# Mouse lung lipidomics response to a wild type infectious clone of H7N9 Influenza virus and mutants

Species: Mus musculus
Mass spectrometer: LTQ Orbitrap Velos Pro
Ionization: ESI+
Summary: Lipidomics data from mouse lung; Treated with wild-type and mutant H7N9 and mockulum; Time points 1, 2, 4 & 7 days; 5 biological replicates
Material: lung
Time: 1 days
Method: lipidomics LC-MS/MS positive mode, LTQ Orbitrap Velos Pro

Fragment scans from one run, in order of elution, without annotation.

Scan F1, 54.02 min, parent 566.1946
strong (>30%): 251.2013 311.0209 503.4803 521.4936 547.5997 548.5276 549.4177
medium (5-30%): 174.1093 184.0967 237.1472 281.3373 314.3351 336.1946 355.3603 372.2418 383.2856 385.2522 426.1543 428.0354 447.1408 459.2960 485.4207 496.3045 507.5486 508.5366 510.2782 520.4501 523.4691

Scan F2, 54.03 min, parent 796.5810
strong (>30%): 184.0059 753.5363
medium (5-30%): 412.2273 655.5498 673.5409
weak (<5%): 487.2032 505.3029 737.5205 778.6050

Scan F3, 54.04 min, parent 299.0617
strong (>30%): 239.1869 281.2274 282.2114
medium (5-30%): 109.1225 199.0865 203.1402 225.2019 240.2698 243.1566 253.1112 257.1198 267.1675 269.2610 280.2895 283.1821
weak (<5%): 119.0682 151.0677 155.1498 170.1559 171.0134 175.8537 185.0371 198.0603 205.2112 209.1313 213.1704 254.2228 268.1309

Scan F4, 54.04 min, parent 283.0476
strong (>30%): 265.2465
medium (5-30%): 145.0392 149.1709 163.1089 164.1266 169.0252 171.1358 177.1707 183.0183 185.1461 205.0081 217.1777 223.2166 227.0679 238.1478 247.2350 266.2635 267.0202
weak (<5%): 89.0967 110.0654 123.0825 125.1082 128.1487 150.1326 173.1107 212.1974 226.1671 255.2990

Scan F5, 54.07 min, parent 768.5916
strong (>30%): 183.9985 627.5568 709.4753
medium (5-30%): 184.9967 185.9607 527.3401 528.3289 585.4417
weak (<5%): 526.4049 626.5902

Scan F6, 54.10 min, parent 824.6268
strong (>30%): 184.0220 765.5698 766.6902 806.5874
medium (5-30%): 262.0653 627.6514 639.7223 641.6581 683.6189 761.5415 764.6740 792.6935 807.6019
weak (<5%): 184.9977 496.3555 504.7171 526.3837 540.1357 544.4309 701.8644 712.6434 728.0159 742.7609 743.7870 767.7002 779.7260 781.6198

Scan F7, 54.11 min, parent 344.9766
strong (>30%): 300.2036 303.2304 327.3119
medium (5-30%): 101.9960 106.0530 107.0042 111.0553 141.0567 189.0308 203.2254 207.1729 241.1498 245.1708 255.2592 256.2469 263.3135 281.1947 282.1605 284.9034 287.0171 299.1706 301.1601 308.1596 310.3057 311.3142 328.2594 328.8857 330.0453

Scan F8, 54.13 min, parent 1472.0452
strong (>30%): 184.0733
medium (5-30%): 180.8154 244.7421 458.8598 475.1823 537.1633 573.6920 633.8707 752.7784 1043.5602 1066.5568 1130.6385 1140.0623 1185.5234 1262.4338 1297.0135 1303.4633
weak (<5%): 204.9571

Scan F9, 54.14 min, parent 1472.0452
strong (>30%): 706.5217 766.6359
medium (5-30%): 599.7988 720.6763 780.6798 950.5973 963.6528 1413.0874
weak (<5%): 528.2673 575.6565 662.6866 671.5315 729.7029 756.4270 758.7847 767.4244 768.4247 781.6389 796.9478 855.7410 881.8397 883.7137 889.7126 949.8044 951.8231 1112.0114 1188.4028 1407.9158

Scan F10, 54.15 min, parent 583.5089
strong (>30%): 279.2324 565.5479
medium (5-30%): 135.0820 201.2425 203.1216 261.2424 267.2738 269.1885 277.3077 285.2709 287.2187 425.4691 491.5456 509.5326 547.5482
weak (<5%): 131.1131 161.1492 175.1930 185.1634 243.1551 271.2357 279.8450 297.3142 381.3844 427.3827 493.5629 520.5521 566.4952

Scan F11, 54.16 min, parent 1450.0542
strong (>30%): 692.6790 716.7266 717.6726 718.6313 732.7682 733.7030 734.6383 758.7955
medium (5-30%): 477.3277 567.8151 664.3187 665.7820 706.6995 719.7871 730.6829 731.7505 763.5281 772.6448 917.0338 929.7046 946.8409 1198.3080 1249.8612 1291.2142 1390.9529 1391.9705
weak (<5%): 746.7518 1432.0374

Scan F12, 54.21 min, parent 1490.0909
strong (>30%): 706.6505 732.5911 758.6582 784.7144 941.7371 942.6968
medium (5-30%): 731.6985 745.7731 746.7175 759.6760 772.7523 773.7255 783.9598 798.7555 1431.1643
weak (<5%): 707.6902 718.7946 722.8450 733.7167 742.4796 769.5508 785.6709 862.7870 941.1132 945.2069 967.7861 1111.0156 1128.9750

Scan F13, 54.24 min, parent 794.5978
strong (>30%): 184.0403
medium (5-30%): 185.0040 186.0109 653.6298 735.5596
weak (<5%): 611.6449

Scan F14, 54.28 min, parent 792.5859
strong (>30%): 184.0217 651.5623
medium (5-30%): 734.5966
weak (<5%): 184.8745 526.4291 552.4431 607.5756 732.5597

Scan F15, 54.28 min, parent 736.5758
strong (>30%): 184.0735
medium (5-30%): 185.0772 186.0779
weak (<5%): 125.0000

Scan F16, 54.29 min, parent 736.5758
strong (>30%): 184.0062
medium (5-30%): 184.9853 185.9849

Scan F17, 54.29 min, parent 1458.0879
strong (>30%): 692.6719 766.5894
medium (5-30%): 720.5164 721.4929 722.6151 723.8701 734.6298 737.6301 742.6669 750.7064 767.4614 768.7692 780.5508 788.8267 851.4611 949.5590 1354.0393
weak (<5%): 708.6487

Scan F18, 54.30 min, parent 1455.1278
strong (>30%): 720.5914 721.7225 734.5913 735.6403
medium (5-30%): 719.5795 736.6300 737.6786 748.5950 749.7303 903.7487 918.7601
weak (<5%): 707.7002 718.6956 732.8789 746.7639 750.8178 752.0676 761.6992 805.7955 859.0740 904.7271 906.5828 919.8390 1099.0245 1396.3136 1397.2543

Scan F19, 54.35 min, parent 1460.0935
strong (>30%): 692.6385 693.8854 718.6442 742.7065 744.5819 768.4702 1401.1169
medium (5-30%): 357.1938 678.5437 717.6926 731.9113 737.9684 743.7944 755.8739 756.8709 758.3989 769.7639 777.8213 778.8851 860.0236 908.6624 951.5626 1072.0385 1301.5983 1400.2303
weak (<5%): 1179.7996

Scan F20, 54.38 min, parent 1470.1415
strong (>30%): 734.6191 735.6152 736.5881
medium (5-30%): 748.5746 749.6381 750.6226 918.6343 1411.1105
weak (<5%): 917.6033 919.6597

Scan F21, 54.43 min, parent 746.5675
strong (>30%): 184.0478 703.5043
medium (5-30%): 605.5452 623.5560
weak (<5%): 386.2631 481.2627

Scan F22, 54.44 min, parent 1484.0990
strong (>30%): 718.5815 734.6128 736.8022 748.8318 749.7919 750.7324 766.6974 768.7150 1425.2623
medium (5-30%): 478.4647 566.6248 690.5828 716.8663 717.6049 735.7822 737.7085 746.7863 747.6808 751.7344 753.7936 762.6721 763.6670 780.6832 781.6221 900.8314 902.7207 949.8110
weak (<5%): 890.6132

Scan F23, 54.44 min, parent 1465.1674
strong (>30%): 731.5947 734.6101 917.6401
medium (5-30%): 748.6387
weak (<5%): 745.6449 914.8273 918.6835

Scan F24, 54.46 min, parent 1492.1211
strong (>30%): 734.5735 758.5878
medium (5-30%): 748.6083 756.5916 757.5916 772.6141 917.6993 941.6827 1433.1975
weak (<5%): 573.4755 574.5555 575.5824 697.6080 698.6062 735.4719 749.6028 750.6030 759.3918

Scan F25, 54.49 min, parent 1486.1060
strong (>30%): 718.7252 734.7615 735.6016 749.6790 750.7606 751.6559 752.6198 766.7364 767.6508 768.7016 1119.8356
medium (5-30%): 720.5272 721.2025 737.6335 756.7714 769.8057 781.8773 852.7123 901.6146 919.2936 925.8201 935.8993 1046.2357 1118.8794 1120.4777 1418.0005 1427.0283 1468.2825

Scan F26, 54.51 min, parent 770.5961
strong (>30%): 184.0192
medium (5-30%): 184.9647 185.9668 629.4913 711.5099 727.4486

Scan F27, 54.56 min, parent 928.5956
strong (>30%): 734.3356 854.5134 869.7200 910.7712
medium (5-30%): 234.0445 292.0169 391.1845 478.2774 540.4515 549.7872 554.4667 580.4525 600.2946 618.7041 639.5077 644.3900 668.4178 670.4434 674.6564 686.8947 694.4871 745.6527 827.7428 828.7771 830.8228 865.8286 876.7216 912.8071

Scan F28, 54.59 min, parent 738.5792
strong (>30%): 184.0734 185.0770 186.0778
medium (5-30%): 187.0812
weak (<5%): 124.9998

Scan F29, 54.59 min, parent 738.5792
strong (>30%): 183.9525 184.9686 185.9956
medium (5-30%): 186.9518 679.5562
weak (<5%): 188.0477 378.2563 695.5055

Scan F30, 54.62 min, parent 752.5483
strong (>30%): 364.2113 365.2324 366.2111 390.2275 391.2532 392.2314 734.5717
medium (5-30%): 184.0675 361.2209 362.2423 363.2421 387.3165 388.3403 389.2617 583.5710 611.5491
weak (<5%): 266.3193 610.8353 735.5780

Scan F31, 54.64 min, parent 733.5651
strong (>30%): 184.0886
medium (5-30%): 185.0857 690.3588 715.6790
weak (<5%): 186.0467 267.2392 293.2817 421.0493

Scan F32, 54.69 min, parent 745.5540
strong (>30%): 184.0146 686.5979
medium (5-30%): 185.0288 478.4540 562.6035 602.5564 604.6410 685.6444 727.7637
weak (<5%): 185.9970 479.3401 576.5847 603.5846 621.6080 703.6581

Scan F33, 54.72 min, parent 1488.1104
strong (>30%): 753.6379 754.6206 756.6796 1120.6909 1121.5468
medium (5-30%): 571.5165 694.5866 695.5248 697.6473 748.7372 755.4308 757.6458
weak (<5%): 478.4280 570.5672 573.5736 698.5718 704.8157 719.6217 746.8563 749.6490 751.6703 758.9741 784.6151 924.6869 1122.3788 1212.8898 1236.1866 1429.1340

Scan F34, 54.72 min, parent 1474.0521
strong (>30%): 735.6060 736.6743 737.6479 738.7255 739.7010
medium (5-30%): 706.6251 734.7574 740.6779 742.7083 750.7721 751.7414 752.7002 768.6906 920.6597 921.8693 1415.1691
weak (<5%): 732.7294 749.6553 753.8046 756.6663 757.6044 758.6353 919.8403 922.7072 923.8302 1016.9393 1243.1652 1331.9169

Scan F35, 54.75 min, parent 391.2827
strong (>30%): 148.9547 279.1052
medium (5-30%): 71.0881 113.0654 166.9476 261.0662 292.2115 293.2857 373.3199
weak (<5%): 260.2804

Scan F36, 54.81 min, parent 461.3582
strong (>30%): 149.0233
medium (5-30%): 177.0908 184.0705 429.3736
weak (<5%): 109.1016 131.0858 139.8147 151.0744 165.0915 191.1431 195.0986 207.8935 230.0125 387.6572 401.3759 429.2310

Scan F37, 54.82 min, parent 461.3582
strong (>30%): 99.0639 141.0441 155.1134 289.0711 303.1092 307.1774 321.1769 429.3827
medium (5-30%): 83.0951 85.0966 148.9539 403.4178 443.3503
weak (<5%): 167.0954 291.2379 373.4335 385.3301 401.3059 405.3215 411.4565 430.4979 433.4380

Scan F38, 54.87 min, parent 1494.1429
strong (>30%): 734.6105 760.6418
medium (5-30%): 748.6443 759.7086 774.6431 917.6665 943.7727 1435.1770
weak (<5%): 735.6250 758.5994 761.3474

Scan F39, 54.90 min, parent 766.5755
strong (>30%): 184.0100 625.5298
medium (5-30%): 526.3611 707.5753
weak (<5%): 478.4037 480.3878 706.5486

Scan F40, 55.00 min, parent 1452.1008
strong (>30%): 718.6501 734.6359
medium (5-30%): 716.9240 717.7524 732.6588 735.8180 748.7111 917.7841
weak (<5%): 719.5447 736.5715 749.7435 760.6281 901.6703 1393.2312

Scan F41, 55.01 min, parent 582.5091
strong (>30%): 285.2132 311.2106 337.2947 547.5060 565.4995
medium (5-30%): 283.2162 339.3662 355.0587 564.5529
weak (<5%): 263.2906 340.9245 519.4527 546.5980 548.2957

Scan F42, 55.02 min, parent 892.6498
strong (>30%): 707.7281 834.6692 874.6997
medium (5-30%): 456.3246 608.3046 622.4900 623.2658 674.3409 734.4863 748.6759 751.7474 756.6692 764.7365 811.8180 814.8872 832.6619 833.7504 856.5770 875.6792
weak (<5%): 490.3518 563.2924 564.4243 589.8000 631.8274 636.4994 713.4160 848.0347 857.4896

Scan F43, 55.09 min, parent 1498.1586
strong (>30%): 184.0733
medium (5-30%): 124.9999 185.0770 186.0777
weak (<5%): 98.9843

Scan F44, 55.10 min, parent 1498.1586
strong (>30%): 735.6168 736.6119 737.6237 761.6382 762.6168 763.6165
medium (5-30%): 734.6053 738.6798 749.6207 750.6940 751.7460 760.6112 764.6006 775.6818 776.6648 777.6349 919.6584 945.7913 946.7544 1439.1943
weak (<5%): 748.7139 752.6704 774.7255 778.7068 918.6597 920.6835 944.7682 1130.9938

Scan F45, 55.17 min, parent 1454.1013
strong (>30%): 720.6744 734.6345
medium (5-30%): 718.7683 719.5934 733.7789 735.6893 736.7437 748.6857 750.7355 760.6544 1395.1422
weak (<5%): 693.7131 694.6558 749.7830 762.7878 858.8123 903.7225 918.6411

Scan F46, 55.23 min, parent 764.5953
strong (>30%): 184.0734 185.0771 186.0778
medium (5-30%): 125.0000 187.0812
weak (<5%): 127.0042

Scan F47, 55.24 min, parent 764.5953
strong (>30%): 184.0182 185.0124 186.0409
medium (5-30%): 187.0427 623.5795 705.6295 721.6077 746.5839
weak (<5%): 188.0451 378.3510 379.2675 581.6765

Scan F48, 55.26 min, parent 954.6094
strong (>30%): 936.7545
medium (5-30%): 283.2805 355.1623 361.3352 370.9842 385.1500 396.2727 461.1873 504.5231 551.6089 552.3116 566.4266 594.4866 671.4365 680.5617 732.8807 744.5302 748.8505 751.4928 754.6586 768.7000 813.7224 835.7915 878.7554 892.9487 898.8804 919.2657 920.7533

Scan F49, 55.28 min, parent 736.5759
strong (>30%): 184.0734
medium (5-30%): 185.0771 186.0778
weak (<5%): 124.9999

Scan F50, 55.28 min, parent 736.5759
strong (>30%): 183.9975 184.9897
medium (5-30%): 186.0220

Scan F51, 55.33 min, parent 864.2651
strong (>30%): 355.1007 503.1499 815.1941
medium (5-30%): 266.9703 281.0359 341.0479 355.7086 371.0836 429.1146 445.1539 519.1892 577.1343 782.6597 814.0885 829.2266
weak (<5%): 576.3182 593.2058 799.2115
